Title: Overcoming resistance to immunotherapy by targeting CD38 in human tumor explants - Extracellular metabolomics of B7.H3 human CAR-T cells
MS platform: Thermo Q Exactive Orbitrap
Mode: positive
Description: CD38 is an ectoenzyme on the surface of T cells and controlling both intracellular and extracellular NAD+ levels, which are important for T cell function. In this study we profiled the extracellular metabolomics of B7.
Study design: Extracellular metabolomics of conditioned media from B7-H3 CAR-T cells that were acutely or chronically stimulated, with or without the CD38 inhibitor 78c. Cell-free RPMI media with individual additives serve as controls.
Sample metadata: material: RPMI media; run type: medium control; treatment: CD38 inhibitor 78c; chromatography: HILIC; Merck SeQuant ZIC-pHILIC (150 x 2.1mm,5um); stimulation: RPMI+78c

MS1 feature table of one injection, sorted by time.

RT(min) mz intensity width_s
5.23 240.109 1.1e6 12
5.23 314.088 9.8e5 10
5.23 273.084 8.3e5 13
5.23 294.172 7.1e5 20
5.23 124.039 5.7e5 20
5.23 151.087 5.5e5 15
5.23 152.047 5.1e5 60
5.23 207.124 4.8e5 23
5.23 283.140 3.9e5 23
5.23 259.137 3.7e5 25
5.25 295.066 1.4e6 14
5.25 364.136 1.3e6 10
5.25 228.196 1.3e6 29
5.25 394.188 1.1e6 13
5.25 178.072 7.3e5 14
5.25 234.149 6.8e5 37
5.25 189.124 6.6e5 46
5.25 202.180 5.7e5 10
5.25 110.035 5.6e5 15
5.25 89.071 5.6e5 12
5.25 128.107 5.2e5 82
5.25 146.980 5.1e5 36
5.25 127.087 4.7e5 23
5.25 128.082 4.6e5 51
5.25 296.124 4.1e5 16
5.25 186.113 3.8e5 16
5.25 248.094 3.8e5 12
5.25 282.118 3.7e5 23
5.25 210.113 3.6e5 20
5.25 174.076 3.6e5 25
5.27 175.002 1.8e6 20
5.27 119.035 9.0e5 14
5.27 176.092 7.8e5 39
5.27 200.055 6.8e5 15
5.27 147.085 6.1e5 37
5.27 185.056 6.1e5 15
5.27 109.076 5.7e5 13
5.27 173.084 5.4e5 12
5.27 112.112 4.6e5 33
5.27 172.097 4.6e5 23
5.27 168.138 4.4e5 29
5.27 211.072 4.1e5 22
5.27 183.069 4.0e5 15
5.27 272.129 3.7e5 8
5.27 214.144 3.7e5 15
5.27 149.071 3.5e5 21
5.27 280.139 3.5e5 47
5.27 234.097 3.5e5 24
5.27 98.097 3.4e5 14
5.29 137.071 3.6e6 12
5.29 273.125 1.6e6 8
5.29 194.085 7.6e5 41
5.29 137.090 5.2e5 16
5.29 108.068 4.2e5 9
5.31 130.159 3.7e6 29
5.31 142.050 1.9e6 14
5.31 509.218 1.7e6 26
5.31 262.165 1.3e6 20
5.31 126.066 9.3e5 35
5.31 137.053 8.4e5 15
5.31 174.089 7.9e5 14
5.31 290.087 7.9e5 38
5.31 137.088 6.0e5 15
5.31 256.101 5.6e5 26
5.31 112.039 4.5e5 24
5.31 134.081 4.2e5 13
5.31 514.312 3.5e5 8
5.31 113.048 3.5e5 10
5.33 137.040 2.2e6 14
5.33 148.097 1.2e6 14
5.33 125.082 3.5e5 18
5.37 316.137 2.1e6 39
5.37 241.082 7.6e5 22
5.37 415.098 5.8e5 31
5.37 291.640 3.4e5 24
5.39 136.076 1.7e6 51
5.39 217.097 8.8e5 20
5.39 258.109 4.5e5 21
5.39 135.110 3.7e5 15
5.40 132.083 7.4e5 17
5.40 216.123 3.6e5 38
5.42 192.066 2.2e6 18
5.44 132.061 2.5e6 9
5.44 144.102 2.1e6 35
5.44 132.093 1.5e6 16
5.44 210.079 4.6e5 23
5.46 132.095 2.9e6 16
5.46 245.150 1.5e6 21
5.46 132.112 1.5e6 21
5.46 146.060 7.3e5 15
5.46 436.162 4.8e5 9
5.46 317.140 4.0e5 28
5.46 343.064 3.8e5 22
5.48 132.091 1.1e6 15
5.48 174.132 5.6e5 22
5.48 463.158 3.7e5 13
5.50 86.099 2.2e6 16
5.52 138.116 1.3e6 21
5.52 119.090 3.8e5 35
5.52 319.116 3.6e5 14
